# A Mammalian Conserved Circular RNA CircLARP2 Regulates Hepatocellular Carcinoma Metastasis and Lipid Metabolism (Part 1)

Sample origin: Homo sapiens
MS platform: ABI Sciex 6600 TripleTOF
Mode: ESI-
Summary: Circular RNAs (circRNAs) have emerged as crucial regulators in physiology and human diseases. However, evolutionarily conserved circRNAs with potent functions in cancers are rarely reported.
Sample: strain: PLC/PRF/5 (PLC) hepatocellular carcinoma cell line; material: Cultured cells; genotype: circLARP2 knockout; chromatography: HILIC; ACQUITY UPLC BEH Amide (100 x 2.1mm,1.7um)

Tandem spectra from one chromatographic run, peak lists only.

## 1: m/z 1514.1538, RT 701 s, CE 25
281.2495/100
726.5478/55
307.2653/41
279.2336/19
700.5329/8
253.2181/6
436.2845/5
462.3041/5
444.2859/3
282.2555/2
255.2331/2
140.0116/2
642.8081/2
294.7942/2
464.3210/2
126.3487/2
109.9981/2
97.4179/2

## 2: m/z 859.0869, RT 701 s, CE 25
281.2495/100
309.2809/37
798.6041/18
282.2527/18
799.6100/18
310.2840/8
534.3576/3
168.0422/2
224.0691/2
253.2166/1
535.3673/1

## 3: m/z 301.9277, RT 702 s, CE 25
237.2646/100
276.2192/97
101.9008/87
206.0591/85
119.9850/85

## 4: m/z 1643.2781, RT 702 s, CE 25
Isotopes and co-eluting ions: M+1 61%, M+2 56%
795.6412/100
769.6235/12
281.2487/12
168.0430/10
772.5936/7
78.9580/5
283.2650/3
796.6448/3
309.2805/2
1594.9822/2
463.5556/2
1599.1195/2
81.1248/2
301.8680/1
197.2519/1
114.2881/1

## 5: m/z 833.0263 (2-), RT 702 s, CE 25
281.2495/100
772.5895/62
283.2653/32
773.5919/19
282.2525/9
508.3420/4
255.2342/4
284.2672/3
309.2805/3
168.0425/2
224.0699/1

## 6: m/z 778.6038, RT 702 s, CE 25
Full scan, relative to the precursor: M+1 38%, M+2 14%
255.2337/100
329.2497/84
718.5779/65
269.2498/29
241.2182/19
466.3308/14
480.3468/7
285.2595/7
330.2529/6
303.2327/4
331.2594/4
448.3202/3
357.2802/3
462.3366/2
464.3127/2
332.2700/2
751.4968/1
591.4729/1

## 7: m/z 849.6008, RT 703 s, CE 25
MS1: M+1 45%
281.2485/100
799.6082/68
301.9003/44
303.2329/43
304.2383/34
543.4968/34
477.5609/30
275.0970/30
282.2522/29
114.0210/29
96.1132/26

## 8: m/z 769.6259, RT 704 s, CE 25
305.2497/100
306.2531/89
769.6329/73
283.2652/37
168.0428/30
284.2686/27
78.9581/14
140.0113/6
481.3130/6
480.3128/5
281.2494/5
196.0381/3
282.2519/2
261.2608/2
307.2599/2
296.2687/1
262.2622/1
306.2946/1

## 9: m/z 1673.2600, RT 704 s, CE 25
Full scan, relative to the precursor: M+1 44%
281.2494/100
798.6052/45
799.6089/44
309.2808/36
282.2526/24
310.2848/9
301.9032/4
309.3170/3
170.2750/2
1066.2483/2
88.3073/2
224.0689/2
644.4753/2
89.4416/2
112.5697/2
218.8101/2
87.4011/2
81.8110/2

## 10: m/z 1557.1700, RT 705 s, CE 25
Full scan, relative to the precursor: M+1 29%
305.2498/100
283.2652/35
306.2529/32
768.5577/29
769.5631/24
284.2681/10
480.3102/6
281.2498/4
140.0115/3
196.0389/3
257.3892/3
109.7382/3
755.4750/2
701.5474/2
261.2595/2
719.9783/2

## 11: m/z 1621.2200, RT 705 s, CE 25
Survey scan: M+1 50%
281.2494/100
772.5892/51
773.5922/49
283.2650/31
282.2527/25
284.2683/8
508.3437/4
255.2339/3
833.6140/3
168.0426/3
832.6180/2
309.2817/2
224.0695/2
509.3478/1

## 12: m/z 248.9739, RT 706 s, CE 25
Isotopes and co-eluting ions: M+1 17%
248.9739/100
213.7933/2
213.8146/1

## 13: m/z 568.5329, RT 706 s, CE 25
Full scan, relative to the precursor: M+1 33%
402.6494/100
77.2035/90
143.7030/89
140.3407/85
153.4800/84
86.6908/84

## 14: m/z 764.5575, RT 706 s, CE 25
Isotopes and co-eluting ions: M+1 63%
331.2656/100
255.2337/46
303.2343/34
764.5613/22
704.5620/20
305.2497/12
450.3014/11
317.2491/5
478.3315/4
287.2760/4
291.2367/3
319.2663/3
85.0758/3
654.1934/3
153.0071/3
310.3634/3
111.8540/3
98.0580/2

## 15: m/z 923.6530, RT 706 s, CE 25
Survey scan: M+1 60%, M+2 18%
112.9849/100
795.6463/13
301.9032/5
680.5351/3
552.4871/2

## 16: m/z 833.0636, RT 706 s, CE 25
281.2495/100
283.2653/31
282.2531/22
773.5912/19
772.5894/15
284.2684/7
255.2338/6
508.3412/4
168.0428/3
309.2811/3
224.0693/2
509.3479/2
490.3327/1
253.2185/1
256.2365/1

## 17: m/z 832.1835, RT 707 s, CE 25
281.2496/100
772.5899/34
283.2652/32
255.2330/5
508.3440/4
309.2794/3
168.0427/2
224.0711/2

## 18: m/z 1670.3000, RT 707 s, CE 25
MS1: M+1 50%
796.6471/100
795.6414/96
281.2499/22
168.0431/14
78.9581/10
309.2831/6
799.6174/6
797.6350/6
301.9649/5
798.5969/5
795.4750/5
302.0931/5
148.6570/5
116.3226/4
78.2262/4
396.1478/4

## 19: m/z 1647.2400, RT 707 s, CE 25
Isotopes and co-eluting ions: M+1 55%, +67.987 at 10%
281.2496/100
798.6075/27
282.2534/26
799.6087/26
773.5923/24
772.5897/23
309.2806/21
283.2653/16
255.2331/5
310.2844/5
284.2691/4
168.0434/4
305.2492/3
508.3450/2
534.3551/2
797.6551/2
768.5527/2
78.9580/2

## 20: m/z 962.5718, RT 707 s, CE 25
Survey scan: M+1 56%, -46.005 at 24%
174.9560/100
146.9608/28
118.9656/4
89.0449/3

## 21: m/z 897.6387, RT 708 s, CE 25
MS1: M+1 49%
112.9849/100
769.6254/9
262.7657/4
455.6597/4

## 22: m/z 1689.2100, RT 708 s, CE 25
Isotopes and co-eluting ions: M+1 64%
112.9850/100
281.2493/11
217.3974/8
901.9758/6
94.0502/6
965.1815/6
151.8700/6
150.1566/6
93.3994/5
140.4925/5

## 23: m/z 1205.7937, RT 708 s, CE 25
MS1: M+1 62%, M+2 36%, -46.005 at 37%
343.3758/100
106.9784/99
98.3332/95
90.7244/90
78.6844/89
99.3908/84
100.4654/83

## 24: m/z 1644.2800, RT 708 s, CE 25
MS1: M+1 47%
795.6427/100
796.6442/95
770.6284/36
769.6246/34
281.2503/23
168.0428/19
78.9582/13
301.9046/11
772.5938/7
773.5832/7
797.6519/6
283.2661/5
798.6066/4
740.1475/4
309.2784/4
95.9371/3
441.0779/3
102.0687/3

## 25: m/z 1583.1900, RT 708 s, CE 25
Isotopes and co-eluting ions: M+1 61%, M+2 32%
305.2497/100
283.2656/37
306.2531/31
768.5557/25
769.5604/22
284.2689/10
331.2655/8
281.2485/7
480.3134/6
140.0111/4
795.5741/3
794.5693/3
889.6086/3
796.8871/3
196.0376/3
786.9887/2
78.9583/2
279.2317/2

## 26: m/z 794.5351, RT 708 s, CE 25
331.2655/100
305.2497/56
283.2653/41
309.2810/18
279.2336/8
281.2500/8
140.0112/6
307.2644/5
480.3098/5
726.5467/5
506.3304/4
196.0380/3
301.9500/3
287.2759/2
462.3015/2
78.9580/1
303.2330/1
233.2283/1

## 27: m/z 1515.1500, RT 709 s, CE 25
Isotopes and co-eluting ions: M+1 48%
281.2493/100
279.2343/62
307.2642/38
726.5468/35
727.5508/24
280.2375/23
282.2541/22
305.2491/19
308.2682/11
700.5341/10
226.4942/9
75.2846/8
306.2569/8
91.9168/7
89.8369/7

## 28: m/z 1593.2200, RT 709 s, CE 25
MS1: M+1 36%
281.2492/100
282.2543/32
773.5945/29
744.5906/26
255.2334/25
301.9034/24
745.5966/19
772.5807/19
283.2649/17
281.2174/16
426.3102/15
305.2489/15
482.5630/13
727.6693/12
260.0624/12
108.5163/12
95.1957/11
175.2824/11

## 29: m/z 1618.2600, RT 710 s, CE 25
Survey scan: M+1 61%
769.6263/100
770.6286/99
281.2494/57
798.6083/18
744.5985/16
168.0426/14
309.2805/10
255.2338/9
78.9580/9
772.5988/8
283.2640/8
355.2665/7
333.3716/7
1089.9023/7
803.6002/6
773.5963/6
301.5689/6
170.1010/6

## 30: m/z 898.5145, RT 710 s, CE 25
112.9849/100
898.5129/48
564.2650/16
298.0020/14
305.2509/12
586.2491/12
435.2090/12
827.8554/6
283.2648/6
834.1212/5
770.6296/5
248.7907/5
189.8659/4
77.0295/4

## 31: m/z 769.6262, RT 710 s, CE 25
305.2496/100
306.2530/80
769.6337/53
283.2652/35
284.2684/24
168.0428/24
78.9581/9
481.3145/6
480.3116/5
140.0118/4
196.0374/4
261.2594/2
262.2635/1

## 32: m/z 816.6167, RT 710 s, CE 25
281.2493/100
729.5459/84
756.5943/76
152.9953/59
307.2654/57
283.2652/57
279.2338/56
311.2972/46
419.2577/39
78.9582/29
447.2892/28
309.2811/26
339.3271/17
465.3025/12
437.2710/12
475.3248/11
253.2179/9
445.2762/8

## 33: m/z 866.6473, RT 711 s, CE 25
255.2338/100
806.6218/63
331.2659/54
329.2504/15
333.2810/9
283.2642/6
568.4009/5
492.3502/5
281.2523/4
359.2974/3
285.2608/3
550.3882/3
357.2805/2
305.2529/2
153.8843/2

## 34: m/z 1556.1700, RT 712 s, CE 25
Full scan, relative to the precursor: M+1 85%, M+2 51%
305.2494/100
768.5578/40
283.2651/28
281.2493/17
769.5635/6
480.3150/6
306.2534/6
156.4944/4
206.9843/4
290.0908/4
684.0967/4
128.2515/4
140.0115/4
402.3718/4
499.2288/3
142.2661/3
100.1239/3
126.0281/3

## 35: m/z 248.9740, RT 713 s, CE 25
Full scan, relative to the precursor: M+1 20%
248.9739/100
112.9849/3

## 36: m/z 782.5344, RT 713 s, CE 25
305.2497/100
281.2496/97
333.2813/61
714.5471/30
307.2657/21
319.2644/21
293.2503/20
321.2803/9
309.2818/9
295.2655/8
283.2652/8
494.3636/6
450.3029/6
466.3317/6
269.2510/4
253.2186/3
297.2831/3
347.2955/3

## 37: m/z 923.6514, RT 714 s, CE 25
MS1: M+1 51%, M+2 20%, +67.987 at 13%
112.9849/100
795.6401/11
745.0119/4
218.0240/3
247.1936/3
112.9613/3
106.0556/2

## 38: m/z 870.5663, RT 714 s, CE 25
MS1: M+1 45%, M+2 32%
355.2653/100
802.5772/43
810.6273/22
464.3179/20
311.2759/12
360.3022/11
319.2663/10
112.9853/9
305.2486/8
333.2810/8
363.3304/6
446.3058/6
334.2856/6
140.0115/5
421.0446/5
178.1442/5

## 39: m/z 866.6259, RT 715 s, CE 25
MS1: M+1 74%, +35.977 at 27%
331.2655/100
806.6164/55
255.2334/41
492.3483/10
329.2499/8
301.8987/5
305.2488/5
335.3006/3
281.2500/3
333.2803/3
359.3004/3
303.2361/3
168.0434/3
717.5767/2
204.8015/2

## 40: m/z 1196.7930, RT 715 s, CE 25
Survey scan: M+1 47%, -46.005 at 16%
161.0452/100
1150.7823/97
179.0566/67
101.0238/60
221.0665/51
301.9074/48
89.0237/38
143.0352/30
1021.2026/25
459.7180/24
473.5420/23
1113.6212/23
1048.3848/23
284.7702/23
245.0187/22
651.3769/22
78.9781/21
113.0239/19

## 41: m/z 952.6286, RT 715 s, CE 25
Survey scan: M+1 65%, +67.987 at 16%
112.9849/100
213.8234/4
732.9821/4
279.8711/4
223.8735/3
491.3036/3
107.9410/3
107.9689/3
515.7285/3
217.8690/3

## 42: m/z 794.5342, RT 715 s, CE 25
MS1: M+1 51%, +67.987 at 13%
307.2652/100
726.5483/39
305.2492/35
331.2652/33
279.2338/31
281.2492/26
303.2352/21
283.2657/17
309.2801/11
436.2818/10
321.2807/9
140.0115/5
744.5914/3
255.2356/3
480.3035/3
311.2972/3
643.4877/3
462.2979/2

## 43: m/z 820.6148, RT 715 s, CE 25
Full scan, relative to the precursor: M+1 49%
269.2495/100
283.2654/56
357.2812/53
760.5892/48
255.2336/30
297.2809/14
307.2651/12
508.3451/6
752.5605/6
305.2491/5
333.2814/4
480.3141/3
303.2346/3
329.2491/3
168.0430/2
196.0370/2
224.0676/2
140.0110/2

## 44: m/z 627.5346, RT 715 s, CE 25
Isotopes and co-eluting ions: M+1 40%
446.3727/100
117.9082/89
79.0562/88
481.4156/87
138.1156/86

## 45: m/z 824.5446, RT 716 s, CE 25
281.2495/100
335.2969/78
293.2496/16
279.2339/13
307.2652/12
309.2804/6
283.2644/6
253.2173/5
756.5576/4
168.0425/4
337.3137/4
224.0697/3
506.3281/3
363.3285/2
560.3720/2
255.2326/2
269.2502/1

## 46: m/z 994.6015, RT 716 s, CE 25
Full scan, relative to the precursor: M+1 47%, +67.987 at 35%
112.9849/100
709.8371/9
763.4268/8
180.9728/8
152.9972/7
295.0954/6
385.4287/6
137.1017/6
636.7609/6
210.1874/6
399.9342/6

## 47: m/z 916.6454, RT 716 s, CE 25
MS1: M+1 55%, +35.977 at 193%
327.2361/100
335.2969/49
102.9559/47
856.6307/44
283.2451/35
546.3945/23
112.9851/23
429.3122/18
747.6190/18
432.1664/15
277.2011/15
418.0392/15

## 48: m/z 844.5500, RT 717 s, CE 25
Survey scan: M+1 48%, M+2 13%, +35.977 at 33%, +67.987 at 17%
329.2499/100
281.2490/36
776.5609/34
784.6142/30
285.2597/20
464.3139/19
306.2523/16
305.2503/12
757.5649/11
152.9958/11
295.2654/10
78.9582/9
307.2572/8
446.3066/8
334.2863/7
337.3122/6
231.2125/6
283.2665/6

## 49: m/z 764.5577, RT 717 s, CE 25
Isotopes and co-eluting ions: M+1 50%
303.2341/100
255.2338/36
764.5589/21
478.3326/14
704.5651/12
331.2649/6
305.2501/5
259.2425/4
196.0373/3
281.2465/3
140.0131/3
705.5163/3
137.8423/3
79.0702/2
539.9343/2
182.9763/2

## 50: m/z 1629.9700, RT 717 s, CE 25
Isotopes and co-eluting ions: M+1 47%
290.0885/100
87.0078/85
281.2518/26
142.0506/23
154.0499/21
126.0556/21
1153.3800/18
149.5519/17
205.7635/17
81.8776/14

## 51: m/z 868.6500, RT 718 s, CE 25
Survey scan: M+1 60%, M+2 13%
331.2650/100
808.6225/83
359.2964/58
333.2806/57
305.2505/15
332.2684/14
781.5783/12
494.3550/10
152.9957/9
301.9477/9
466.3270/7
363.3278/6
281.2512/6
365.3442/5
492.3474/5
219.0520/5
335.2962/5

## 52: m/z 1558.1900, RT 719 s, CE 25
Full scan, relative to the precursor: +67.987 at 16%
281.2496/100
744.5581/40
283.2651/29
309.2816/9
480.3129/6
770.5787/4
255.2319/4
140.0118/3
282.2544/3
78.9581/2
745.5574/2
189.2101/2
94.2474/2
233.6339/2
236.0811/2
82.0130/1
77.8769/1
89.1850/1

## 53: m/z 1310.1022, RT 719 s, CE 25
281.2497/100
744.5610/45
283.2657/32
1185.8308/7
217.8480/7
197.8907/6
253.7373/6
140.0080/5

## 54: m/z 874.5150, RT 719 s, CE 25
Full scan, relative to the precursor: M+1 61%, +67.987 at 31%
874.5170/100
281.2496/38
564.2649/30
298.0019/20
411.2071/18
562.2499/14
283.2660/12
413.2249/6
279.9922/6
744.5482/4
292.8994/3
846.6768/3
824.6296/2
196.0381/2
112.9852/2
518.2527/2
164.9259/2

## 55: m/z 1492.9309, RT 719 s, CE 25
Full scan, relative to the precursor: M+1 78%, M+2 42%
281.2495/100
290.0892/98
282.2527/72
87.0079/46
283.2628/37
746.5651/30
745.5608/26
1492.9292/23
284.2693/21
101.0237/13
747.5781/12
100.0395/12
142.0507/11
744.5618/11
113.0234/9
83.0133/9
285.2707/8
262.0941/7

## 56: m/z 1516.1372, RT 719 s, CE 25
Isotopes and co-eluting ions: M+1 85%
281.2496/100
309.2810/29
770.5752/22
744.5580/20
283.2650/17
282.2525/5
140.0116/4
480.3135/3
295.2652/2
745.5616/2
196.0376/2
145.7420/1
440.9682/1
152.0719/1
90.7780/1
455.3359/1
222.1921/1
246.8606/1

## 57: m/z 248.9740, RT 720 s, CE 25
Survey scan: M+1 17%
248.9740/100
112.9849/1
82.9209/1

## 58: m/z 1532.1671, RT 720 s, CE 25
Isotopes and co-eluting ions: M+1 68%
281.2495/100
744.5585/39
283.2651/38
282.2528/11
745.5621/6
480.3120/3
309.2807/3
255.2343/3
140.0112/3
78.9581/3
209.0766/2
934.8900/2
293.7656/2
187.1985/2
172.8076/2

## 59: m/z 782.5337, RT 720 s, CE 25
319.2653/100
305.2494/54
283.2652/39
281.2498/30
295.2651/26
714.5483/20
333.2805/13
307.2640/12
306.2534/8
297.2810/7
255.2337/5
140.0109/5
196.0373/4
480.3102/3
293.2493/3
267.2332/3
620.5863/2
309.2815/2

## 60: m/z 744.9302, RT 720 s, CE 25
281.2495/100
283.2652/32
282.2528/10
480.3111/4
140.0114/3
284.2684/3
196.0377/2
309.2821/2

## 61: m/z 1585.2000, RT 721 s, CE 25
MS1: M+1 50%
281.2498/100
283.2650/34
282.2538/24
744.5607/21
745.5672/18
309.2809/8
284.2675/7
770.5748/4
480.3093/4
702.1959/4
1228.6221/3
140.0117/3
666.4057/3
179.7084/3
157.0784/3
143.0543/3

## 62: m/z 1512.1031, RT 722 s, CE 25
281.2497/100
283.2652/30
744.5582/30
480.3116/4
140.0113/3
282.2529/2
78.9580/2
196.0369/1
301.9481/1
745.5585/1
462.3025/1

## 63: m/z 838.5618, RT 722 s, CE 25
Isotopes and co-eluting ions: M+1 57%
281.2496/100
309.2810/55
770.5728/37
506.3288/4
309.2424/4
140.0103/3
425.4961/3
524.9849/2
741.3019/2
253.2179/2

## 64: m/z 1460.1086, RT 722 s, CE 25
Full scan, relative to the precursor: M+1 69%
281.2496/100
744.5570/25
283.2649/19
714.5497/19
295.2641/11
267.2338/8
255.2332/3
450.2993/3
675.6455/2
722.7639/2
132.1040/2
400.3897/2

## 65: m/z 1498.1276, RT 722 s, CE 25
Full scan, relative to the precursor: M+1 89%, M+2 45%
281.2495/100
333.2813/61
752.5643/41
305.2496/40
744.5574/39
283.2657/26
301.9053/10
307.2652/7
821.2346/5
249.0155/5
420.3525/4
458.3250/4
245.0392/4

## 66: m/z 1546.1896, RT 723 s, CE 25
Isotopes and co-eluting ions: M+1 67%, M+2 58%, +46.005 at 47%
281.2496/100
744.5571/41
283.2654/31
480.3099/5
1036.1122/3
411.0983/3
426.8558/3
410.6090/3
196.1353/2
108.6550/2
80.2983/2

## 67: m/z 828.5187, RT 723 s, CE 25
281.2500/100
293.2499/40
283.2650/25
744.5546/22
768.5858/20
307.2659/17
279.2341/13
620.5968/12
782.6453/11
321.2816/9
89.0234/8
119.0345/7
109.0697/6
386.4386/6
241.2560/6

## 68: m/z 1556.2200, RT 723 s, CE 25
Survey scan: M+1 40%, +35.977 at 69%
281.2499/100
744.5555/28
282.2528/25
283.2648/21
745.5687/20
284.2693/9
309.2800/7
146.6661/7
781.3019/5
301.8871/5
374.6780/4

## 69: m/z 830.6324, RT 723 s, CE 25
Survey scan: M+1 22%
321.2810/100
770.6136/65
281.2496/45
466.3316/8
307.2661/7
168.0428/5
335.2975/4
293.2491/3
279.2346/3
327.2344/3
448.3205/3
295.2653/2
78.9580/2
282.2518/2
506.3214/1
274.3321/1

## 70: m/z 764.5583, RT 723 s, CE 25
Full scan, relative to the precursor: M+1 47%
303.2341/100
764.5636/20
255.2343/16
478.3317/14
259.2440/8
704.5585/6
460.3235/6
317.2503/5
331.2655/5
140.0114/3
290.0834/2
112.1341/2
177.9374/2

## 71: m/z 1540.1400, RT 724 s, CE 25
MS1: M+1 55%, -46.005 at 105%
281.2492/100
283.2650/28
303.2343/27
744.5571/21
282.2535/19
794.5750/15
305.2522/12
301.9037/11
311.2975/11
309.2807/10
745.5681/6
140.0119/6
848.0253/6
656.3212/5
83.7345/5
132.1319/5
146.0236/5

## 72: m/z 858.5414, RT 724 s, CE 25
307.2654/100
281.2496/84
798.6062/69
309.2810/34
283.2654/32
335.2972/17
279.2334/12
255.2338/11
858.5358/8
168.0429/8
508.3441/5
253.2177/4
311.2972/4
534.3614/2
224.0709/2
337.3155/2
78.9583/2
335.3410/1

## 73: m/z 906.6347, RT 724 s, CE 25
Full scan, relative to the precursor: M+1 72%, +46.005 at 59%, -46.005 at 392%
906.6365/100
860.5256/16
281.2502/10
301.9469/10
770.5739/6
377.3094/4
190.1160/4

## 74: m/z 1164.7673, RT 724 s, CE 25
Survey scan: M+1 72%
179.0554/100
535.2186/94
101.0240/89
922.9461/83
301.8701/82
504.3584/78
